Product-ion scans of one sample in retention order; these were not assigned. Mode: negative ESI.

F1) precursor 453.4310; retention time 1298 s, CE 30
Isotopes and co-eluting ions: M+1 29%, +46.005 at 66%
strong (>30%): 453.432 211.270 59.013 423.421 331.389 431.480 236.104 249.135 114.079 302.823 71.061 354.694

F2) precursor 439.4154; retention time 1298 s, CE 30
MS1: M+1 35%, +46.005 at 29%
strong (>30%): 302.830 341.388 256.105 400.724 130.916 77.943 61.918

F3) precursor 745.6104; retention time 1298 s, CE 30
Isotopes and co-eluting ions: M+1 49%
strong (>30%): 302.826 501.087 156.933 280.723 496.562 406.127 419.811 106.000 331.068 252.787 68.939 108.975 95.963

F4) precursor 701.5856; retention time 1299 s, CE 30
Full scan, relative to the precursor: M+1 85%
strong (>30%): 302.829 62.027 255.246 183.839 217.750 102.039

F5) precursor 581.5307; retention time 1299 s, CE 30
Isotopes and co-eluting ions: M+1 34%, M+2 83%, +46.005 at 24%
strong (>30%): 212.041 212.028
medium (5-30%): 302.836 302.820 489.240 377.906 268.164 309.053 83.881

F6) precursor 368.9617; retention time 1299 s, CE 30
strong (>30%): 138.999 302.827 153.033 242.018

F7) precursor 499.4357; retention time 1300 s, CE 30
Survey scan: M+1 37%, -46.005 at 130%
strong (>30%): 499.433 302.831 325.665 223.165 135.969 93.017 215.244 168.178

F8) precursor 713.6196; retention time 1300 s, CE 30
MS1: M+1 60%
strong (>30%): 302.825 496.203 93.964 569.870 142.121 253.089 224.237 66.083 106.146

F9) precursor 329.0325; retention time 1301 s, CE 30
strong (>30%): 112.985 302.835
medium (5-30%): 188.133 110.143 231.012 73.067 105.877

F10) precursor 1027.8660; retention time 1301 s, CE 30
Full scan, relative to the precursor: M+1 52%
strong (>30%): 157.861 1024.658 446.453 359.830 982.955 467.659 155.823 546.178

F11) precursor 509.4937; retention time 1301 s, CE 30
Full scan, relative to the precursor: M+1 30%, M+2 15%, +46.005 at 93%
strong (>30%): 210.930 210.913
medium (5-30%): 509.492 302.840 374.360 210.899 123.132 325.821 110.888 51.966

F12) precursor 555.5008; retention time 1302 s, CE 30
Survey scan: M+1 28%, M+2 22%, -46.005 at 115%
strong (>30%): 555.498 302.830 93.017 377.724 163.058
medium (5-30%): 362.306 87.092 488.876 58.005 276.205 133.047 283.842 179.957 167.883

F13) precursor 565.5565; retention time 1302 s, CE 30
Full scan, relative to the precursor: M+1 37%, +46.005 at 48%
strong (>30%): 302.824 59.013 210.190 62.046 520.038 94.077
medium (5-30%): 51.059 281.751 289.923 147.013 332.707 134.134 83.946

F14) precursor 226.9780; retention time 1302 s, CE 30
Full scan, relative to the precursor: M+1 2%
strong (>30%): 112.984
medium (5-30%): 68.995
weak (<5%): 162.201 144.878 158.977 71.953 213.809

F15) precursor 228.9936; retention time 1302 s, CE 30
strong (>30%): 112.984 182.988
medium (5-30%): 196.915 68.995 62.029 221.914 84.989 59.013 88.933 102.956 132.990 172.914

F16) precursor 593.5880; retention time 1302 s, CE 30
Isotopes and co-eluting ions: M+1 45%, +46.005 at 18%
strong (>30%): 210.864 210.846
medium (5-30%): 302.837 210.875 188.097 448.465 118.048 572.273 275.109 61.022 59.015 161.973 64.970 256.910 59.013

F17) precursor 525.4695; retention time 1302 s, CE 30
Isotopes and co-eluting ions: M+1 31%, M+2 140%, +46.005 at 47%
strong (>30%): 91.021 302.833 509.440 210.859 118.952 188.099 236.161

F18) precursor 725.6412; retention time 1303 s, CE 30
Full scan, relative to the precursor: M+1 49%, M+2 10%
strong (>30%): 210.810 210.791 302.831 210.821
medium (5-30%): 62.018 374.272 380.784 203.799 380.974 193.056 453.344 66.993 255.159 210.985 290.734

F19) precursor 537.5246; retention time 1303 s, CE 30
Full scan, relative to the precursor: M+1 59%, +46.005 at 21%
strong (>30%): 302.836 537.525 59.013 361.016 507.516
medium (5-30%): 325.721 173.006 421.279 55.953 427.820 84.102

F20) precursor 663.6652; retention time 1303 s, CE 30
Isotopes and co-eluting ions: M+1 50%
strong (>30%): 214.204 214.192 302.831 175.142 178.042 362.305
medium (5-30%): 159.948

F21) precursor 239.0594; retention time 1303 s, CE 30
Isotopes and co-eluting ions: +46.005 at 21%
strong (>30%): 223.028 211.073
medium (5-30%): 195.138 211.063 62.007 64.942 179.804 59.912 232.899

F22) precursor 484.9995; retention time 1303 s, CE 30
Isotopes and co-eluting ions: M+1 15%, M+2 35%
strong (>30%): 377.037 211.070 302.828 211.045 159.900 332.719 250.206 173.057 297.081 235.955 74.951 120.119 79.073

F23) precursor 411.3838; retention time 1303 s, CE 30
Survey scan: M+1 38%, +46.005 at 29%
strong (>30%): 411.385 302.841 302.820
medium (5-30%): 59.013 346.381 395.999 353.995

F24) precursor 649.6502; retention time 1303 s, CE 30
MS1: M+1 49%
strong (>30%): 302.833 649.653 59.013 491.883 383.284
medium (5-30%): 203.860 322.118 366.171 124.877

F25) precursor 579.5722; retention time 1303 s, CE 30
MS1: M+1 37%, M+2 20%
strong (>30%): 579.573 302.841 302.821 62.059 378.745 508.301 70.944 90.919 303.288 82.103 154.165 168.862

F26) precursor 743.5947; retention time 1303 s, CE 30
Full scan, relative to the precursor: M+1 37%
strong (>30%): 302.830 558.075 507.251 460.532 244.245 515.187
medium (5-30%): 62.057

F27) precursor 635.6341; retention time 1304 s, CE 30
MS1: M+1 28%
strong (>30%): 302.840 635.637 62.052 305.032 592.046 584.933 586.518 483.371 183.068 255.313 353.142 167.091 345.651 67.014

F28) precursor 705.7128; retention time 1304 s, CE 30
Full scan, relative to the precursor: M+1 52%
strong (>30%): 302.830 59.013 610.992
medium (5-30%): 62.054 562.537 325.248 52.058 453.505 253.167 163.157 54.966 110.055

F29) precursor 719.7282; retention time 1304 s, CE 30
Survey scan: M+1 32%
strong (>30%): 302.840 302.819 705.147 397.891 94.960 237.118 514.352 126.854 284.111
medium (5-30%): 134.006 631.953

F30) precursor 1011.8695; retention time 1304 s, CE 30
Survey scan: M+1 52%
strong (>30%): 214.125 214.113 302.831
medium (5-30%): 163.005 898.421 490.654 129.165

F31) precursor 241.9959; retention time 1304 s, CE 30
strong (>30%): 218.976 214.123 237.021 197.115 64.917

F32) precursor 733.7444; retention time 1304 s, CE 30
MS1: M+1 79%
strong (>30%): 302.832 62.033 596.721 515.131 646.773
medium (5-30%): 456.207 117.860

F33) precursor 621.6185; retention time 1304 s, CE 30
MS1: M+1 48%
strong (>30%): 302.839 62.033 310.872 446.075 428.328 69.009 412.025 206.188 97.949 173.917 134.973

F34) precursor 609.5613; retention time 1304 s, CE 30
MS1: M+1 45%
strong (>30%): 460.927 302.823 184.005 312.828 91.021 145.093 139.852 147.125 210.065 90.862 439.437 270.784 536.390 224.066 189.889

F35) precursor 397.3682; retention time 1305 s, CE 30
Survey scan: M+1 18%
strong (>30%): 302.825 397.368 59.013 60.047 325.752 226.164 291.259 306.852 64.033 240.008
medium (5-30%): 123.875

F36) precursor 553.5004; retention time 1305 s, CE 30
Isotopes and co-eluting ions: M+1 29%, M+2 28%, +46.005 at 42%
strong (>30%): 537.471 302.831 208.989 454.767 372.445 459.990 204.220 120.025

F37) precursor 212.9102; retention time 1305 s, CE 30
strong (>30%): 168.989 118.923
medium (5-30%): 212.910 112.984 166.845
weak (<5%): 82.989 70.104 188.896 155.961

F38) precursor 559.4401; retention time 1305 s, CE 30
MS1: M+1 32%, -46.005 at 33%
strong (>30%): 173.096 424.936 290.110 83.023 143.894 226.917 153.957 85.994

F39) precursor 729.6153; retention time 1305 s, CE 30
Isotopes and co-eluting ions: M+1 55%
strong (>30%): 210.998 211.010 302.828
medium (5-30%): 433.711 686.010 126.910 701.682 405.653 498.840 119.976 211.073 211.028 60.093

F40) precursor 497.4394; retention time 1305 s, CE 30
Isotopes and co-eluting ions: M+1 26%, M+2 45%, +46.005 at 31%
strong (>30%): 302.828 481.410 210.990 170.881 53.965 308.704 89.040

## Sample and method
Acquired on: Thermo Q Exactive HF-X Orbitrap
Run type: pooled QC
Method: data-dependent MS2, negative mode
This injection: material: Hep3B Cells; chromatography: Reversed phase; Thermo Accucore C30 (150 x 2.1mm,2.6um)
Title: Hep3B PNPLA3 wild type and PNPLA3(I148M) lipidomics
